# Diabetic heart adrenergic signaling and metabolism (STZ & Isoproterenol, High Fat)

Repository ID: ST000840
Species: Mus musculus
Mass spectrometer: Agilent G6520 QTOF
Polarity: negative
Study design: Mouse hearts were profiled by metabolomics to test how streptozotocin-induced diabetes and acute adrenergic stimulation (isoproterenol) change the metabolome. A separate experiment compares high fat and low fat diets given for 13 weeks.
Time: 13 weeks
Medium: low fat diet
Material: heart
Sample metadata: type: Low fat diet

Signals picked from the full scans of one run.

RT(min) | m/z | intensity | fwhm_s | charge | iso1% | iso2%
26.31 | 318.879 | 1.1e3 | 85 | - | - | -
26.33 | 352.851 | 9.6e2 | 31 | - | - | -
26.36 | 272.878 | 2.3e3 | 91 | - | - | -
26.36 | 293.888 | 9.2e2 | 6 | - | - | -
26.38 | 338.888 | 1.4e3 | 18 | - | - | -
26.38 | 197.953 | 8.7e2 | 7 | - | - | -
26.40 | 766.092 | 1.4e3 | 11 | - | - | -
26.40 | 260.915 | 1.3e3 | 29 | - | - | -
26.41 | 275.100 | 7.8e2 | 37 | - | - | -
26.45 | 259.916 | 1.5e3 | 73 | - | - | -
26.45 | 330.907 | 1.0e3 | 8 | - | - | -
26.46 | 293.885 | 9.9e2 | 14 | - | - | -
26.48 | 332.853 | 9.8e2 | 84 | - | - | -
26.50 | 766.083 | 1.5e3 | 19 | 1 | 36 | -
26.50 | 330.856 | 8.0e2 | 8 | - | - | -
26.51 | 371.531 | 2.0e3 | 10 | - | - | -
26.51 | 191.016 | 2.0e3 | 40 | - | - | -
26.55 | 111.005 | 7.8e2 | 31 | - | - | -
26.56 | 372.964 | 1.6e3 | 34 | - | - | -
26.58 | 574.297 | 8.3e2 | 23 | - | - | -
26.61 | 501.261 | 1.0e3 | 10 | - | - | -
26.63 | 194.905 | 2.6e3 | 14 | 1 | 17 | -
26.63 | 447.996 | 2.6e3 | 13 | 1 | 18 | -
26.63 | 503.270 | 1.2e3 | 33 | 1 | 51 | -
26.63 | 459.290 | 1.1e3 | 8 | - | - | -
26.63 | 463.973 | 8.8e2 | 9 | - | - | -
26.63 | 619.327 | 8.6e2 | 19 | - | - | -
26.63 | 505.260 | 8.0e2 | 21 | - | - | -
26.64 | 268.895 | 9.1e2 | 35 | - | - | -
26.64 | 715.352 | 8.0e2 | 15 | 1 | 70 | -
26.64 | 707.346 | 7.9e2 | 14 | - | - | -
26.64 | 753.350 | 7.8e2 | 4 | - | - | -
26.66 | 288.904 | 3.8e3 | 127 | 1 | 18 | -
26.66 | 697.337 | 1.0e3 | 27 | 1 | 68 | -
26.66 | 664.339 | 9.5e2 | 5 | - | - | -
26.66 | 633.353 | 8.4e2 | 15 | - | - | -
26.68 | 210.926 | 2.6e3 | 129 | - | - | -
26.68 | 635.344 | 1.0e3 | 12 | - | - | -
26.68 | 663.338 | 1.0e3 | 17 | - | - | -
26.69 | 505.980 | 2.8e3 | 25 | 1 | 20 | -
26.69 | 432.255 | 1.5e3 | 37 | - | - | -
26.69 | 709.343 | 9.8e2 | 14 | - | - | -
26.69 | 515.275 | 9.6e2 | 37 | - | - | -
26.69 | 755.381 | 9.4e2 | 10 | - | - | -
26.69 | 671.345 | 9.4e2 | 13 | 1 | 59 | -
26.69 | 645.343 | 8.7e2 | 21 | - | - | -
26.69 | 735.352 | 8.2e2 | 34 | - | - | -
26.69 | 527.956 | 7.9e2 | 24 | - | - | -
26.71 | 461.270 | 1.7e3 | 55 | - | - | -
26.71 | 294.988 | 1.0e3 | 13 | - | - | -
26.71 | 587.294 | 9.6e2 | 15 | - | - | -
26.71 | 448.262 | 8.3e2 | 34 | - | - | -
26.71 | 636.338 | 8.0e2 | 16 | - | - | -
26.73 | 214.910 | 2.3e3 | 256 | - | - | -
26.73 | 416.261 | 1.3e3 | 41 | - | - | -
26.73 | 671.333 | 1.1e3 | 21 | - | - | -
26.73 | 675.356 | 9.7e2 | 36 | - | - | -
26.73 | 711.338 | 8.0e2 | 26 | - | - | -
26.73 | 314.903 | 8.0e2 | 6 | - | - | -
26.74 | 487.275 | 2.5e3 | 31 | 1 | 35 | 62
26.74 | 699.366 | 1.6e3 | 21 | 1 | 50 | -
26.74 | 617.340 | 1.6e3 | 21 | 1 | 54 | -
26.74 | 607.370 | 1.4e3 | 26 | - | - | -
26.74 | 643.349 | 1.3e3 | 16 | - | - | -
26.74 | 357.082 | 1.0e3 | 40 | - | - | -
26.74 | 475.288 | 1.0e3 | 19 | - | - | -
26.74 | 665.327 | 8.1e2 | 23 | - | - | -
26.74 | 382.543 | 7.9e2 | 22 | - | - | -
26.74 | 644.343 | 7.8e2 | 8 | - | - | -
26.76 | 366.880 | 1.1e3 | 37 | - | - | -
26.76 | 463.267 | 1.1e3 | 30 | - | - | -
26.76 | 727.351 | 1.0e3 | 26 | - | - | -
26.76 | 282.247 | 7.9e2 | 44 | - | - | -
26.78 | 661.357 | 1.2e3 | 22 | - | - | -
26.78 | 753.364 | 1.1e3 | 16 | - | - | -
26.78 | 713.344 | 8.2e2 | 23 | - | - | -
26.79 | 435.278 | 1.1e3 | 19 | - | - | -
26.79 | 445.277 | 8.0e2 | 13 | - | - | -
26.79 | 618.326 | 7.9e2 | 14 | - | - | -
26.81 | 601.314 | 1.7e3 | 9 | 1 | 49 | -
26.81 | 287.906 | 1.6e3 | 115 | - | - | -
26.81 | 459.298 | 1.1e3 | 36 | - | - | -
26.81 | 701.362 | 1.0e3 | 13 | - | - | -
26.81 | 665.335 | 9.5e2 | 12 | - | - | -
26.83 | 609.292 | 2.2e3 | 7 | - | - | -
26.83 | 407.271 | 2.0e3 | 50 | - | - | -
26.83 | 447.266 | 1.8e3 | 46 | - | - | -
26.84 | 673.352 | 1.4e3 | 25 | 1 | 51 | 60
26.84 | 539.251 | 1.1e3 | 9 | - | - | -
26.86 | 449.281 | 1.6e3 | 34 | - | - | -
26.86 | 581.355 | 1.3e3 | 29 | - | - | -
26.88 | 635.310 | 3.4e3 | 9 | 1 | 44 | -
26.88 | 157.120 | 2.0e3 | 14 | - | - | -
26.88 | 242.170 | 1.1e3 | 14 | - | - | -
26.88 | 314.901 | 8.4e2 | 11 | - | - | -
26.88 | 174.055 | 8.0e2 | 80 | - | - | -
26.89 | 301.152 | 1.4e3 | 8 | - | - | -
26.89 | 393.024 | 1.2e3 | 12 | - | - | -
26.89 | 247.040 | 8.3e2 | 36 | - | - | -
26.89 | 452.987 | 8.2e2 | 13 | - | - | -
26.91 | 433.287 | 3.5e3 | 37 | - | - | -
26.91 | 563.104 | 1.1e3 | 8 | 1 | 59 | 54
26.91 | 680.206 | 1.0e3 | 5 | - | - | -
26.91 | 429.000 | 9.5e2 | 10 | - | - | -
26.91 | 383.060 | 9.1e2 | 11 | - | - | -
26.91 | 117.034 | 8.1e2 | 10 | - | - | -
26.93 | 679.209 | 1.4e3 | 7 | - | - | -
26.93 | 403.006 | 1.0e3 | 17 | - | - | -
26.93 | 390.245 | 1.0e3 | 43 | - | - | -
26.93 | 291.056 | 9.9e2 | 10 | - | - | -
26.93 | 509.124 | 9.7e2 | 9 | - | - | -
26.93 | 335.898 | 8.8e2 | 17 | - | - | -
26.93 | 529.283 | 8.2e2 | 10 | - | - | -
26.94 | 589.263 | 2.5e3 | 9 | 1 | 39 | -
26.96 | 475.287 | 8.5e2 | 11 | - | - | -
26.98 | 563.247 | 4.1e3 | 12 | 1 | 32 | -
26.98 | 463.274 | 8.8e2 | 12 | - | - | -
26.98 | 473.278 | 7.9e2 | 48 | - | - | -
26.99 | 611.303 | 3.0e3 | 10 | 1 | 37 | 23
26.99 | 399.045 | 2.8e3 | 16 | - | - | -
26.99 | 171.134 | 1.9e3 | 13 | - | - | -
26.99 | 116.959 | 1.4e3 | 44 | - | - | -
26.99 | 280.975 | 1.1e3 | 23 | - | - | -
27.01 | 592.286 | 2.5e3 | 16 | - | - | -
27.01 | 401.045 | 1.4e3 | 18 | 1 | 32 | -
27.03 | 346.061 | 1.0e3 | 10 | - | - | -
27.03 | 111.000 | 9.8e2 | 22 | - | - | -
27.03 | 473.269 | 8.8e2 | 9 | - | - | -
27.03 | 959.966 | 7.8e2 | 7 | - | - | -
27.03 | 475.294 | 7.8e2 | 11 | - | - | -
27.04 | 345.066 | 2.5e3 | 11 | - | - | -
27.04 | 401.041 | 1.6e3 | 13 | - | - | -
27.04 | 330.971 | 1.4e3 | 12 | - | - | -
27.08 | 444.964 | 1.1e3 | 4 | - | - | -
27.08 | 233.041 | 8.2e2 | 10 | - | - | -
27.08 | 400.046 | 8.1e2 | 22 | - | - | -
27.09 | 380.969 | 2.6e3 | 10 | - | - | -
27.09 | 667.306 | 1.6e3 | 13 | 1 | 50 | -
27.09 | 487.274 | 1.5e3 | 38 | - | - | -
27.09 | 479.286 | 1.3e3 | 8 | - | - | -
27.09 | 314.898 | 9.3e2 | 52 | - | - | -
27.11 | 494.957 | 1.4e3 | 8 | - | - | -
27.13 | 430.967 | 3.3e3 | 8 | - | - | -
27.14 | 407.205 | 1.3e3 | 6 | - | - | -
27.14 | 146.025 | 8.4e2 | 53 | - | - | -
27.16 | 544.956 | 1.3e3 | 8 | - | - | -
27.16 | 199.166 | 1.2e3 | 11 | - | - | -
27.18 | 480.962 | 2.5e3 | 8 | - | - | -
27.18 | 337.891 | 9.8e2 | 16 | - | - | -
27.18 | 280.978 | 8.4e2 | 37 | - | - | -
27.18 | 669.323 | 8.3e2 | 19 | - | - | -
27.19 | 479.291 | 1.3e3 | 15 | - | - | -
27.19 | 423.035 | 1.3e3 | 13 | 1 | 37 | -
27.19 | 697.292 | 1.0e3 | 7 | 1 | 47 | -
27.21 | 775.256 | 8.9e2 | 20 | 1 | 50 | -
27.22 | 213.180 | 9.5e2 | 10 | - | - | -
27.22 | 530.959 | 9.4e2 | 13 | - | - | -
27.22 | 523.096 | 8.7e2 | 11 | - | - | -
27.22 | 310.893 | 8.5e2 | 9 | - | - | -
27.22 | 435.269 | 8.5e2 | 8 | - | - | -
27.22 | 463.280 | 7.9e2 | 20 | - | - | -
27.24 | 639.335 | 1.9e3 | 10 | - | - | -
27.26 | 287.906 | 8.0e2 | 25 | - | - | -
27.27 | 309.167 | 1.1e3 | 12 | - | - | -
27.27 | 640.330 | 1.0e3 | 19 | - | - | -
27.29 | 194.905 | 3.0e3 | 57 | - | - | -
27.29 | 617.308 | 1.4e3 | 6 | - | - | -
27.29 | 253.210 | 1.3e3 | 13 | - | - | -
27.29 | 503.265 | 9.2e2 | 22 | - | - | -
27.29 | 335.898 | 8.5e2 | 11 | - | - | -
27.29 | 275.099 | 8.0e2 | 51 | - | - | -
27.31 | 433.286 | 1.8e3 | 29 | - | - | -
27.31 | 297.148 | 1.4e3 | 10 | - | - | -
27.31 | 279.159 | 1.2e3 | 6 | - | - | -
27.31 | 599.309 | 1.1e3 | 11 | - | - | -
27.31 | 353.196 | 9.2e2 | 8 | - | - | -
27.31 | 385.056 | 9.0e2 | 14 | - | - | -
27.31 | 233.039 | 7.9e2 | 18 | - | - | -
27.32 | 489.266 | 8.2e2 | 7 | - | - | -
27.34 | 253.213 | 1.1e3 | 26 | - | - | -
27.34 | 449.286 | 8.0e2 | 18 | - | - | -
27.34 | 747.474 | 7.9e2 | 10 | - | - | -
27.34 | 563.055 | 7.8e2 | 22 | - | - | -
27.36 | 311.162 | 4.1e3 | 8 | 1 | 19 | -
27.36 | 327.227 | 1.8e3 | 16 | - | - | -
27.36 | 303.226 | 1.6e3 | 16 | 1 | 26 | -
27.36 | 329.242 | 9.0e2 | 12 | - | - | -
27.36 | 565.057 | 8.0e2 | 18 | - | - | -
27.37 | 241.212 | 3.3e3 | 10 | - | - | -
27.37 | 523.090 | 9.2e2 | 16 | - | - | -
27.37 | 330.910 | 8.7e2 | 39 | - | - | -
27.39 | 409.229 | 3.1e3 | 14 | 1 | 22 | 21
27.39 | 359.110 | 2.6e3 | 14 | 1 | 35 | 22
27.39 | 435.248 | 1.6e3 | 5 | - | - | -
27.39 | 349.197 | 9.2e2 | 11 | - | - | -
27.39 | 789.976 | 7.9e2 | 41 | - | - | -
27.39 | 432.254 | 7.9e2 | 23 | - | - | -
27.41 | 337.201 | 1.3e3 | 7 | - | - | -
27.42 | 337.198 | 1.8e3 | 6 | - | - | -
27.42 | 699.302 | 1.5e3 | 7 | 1 | 52 | -
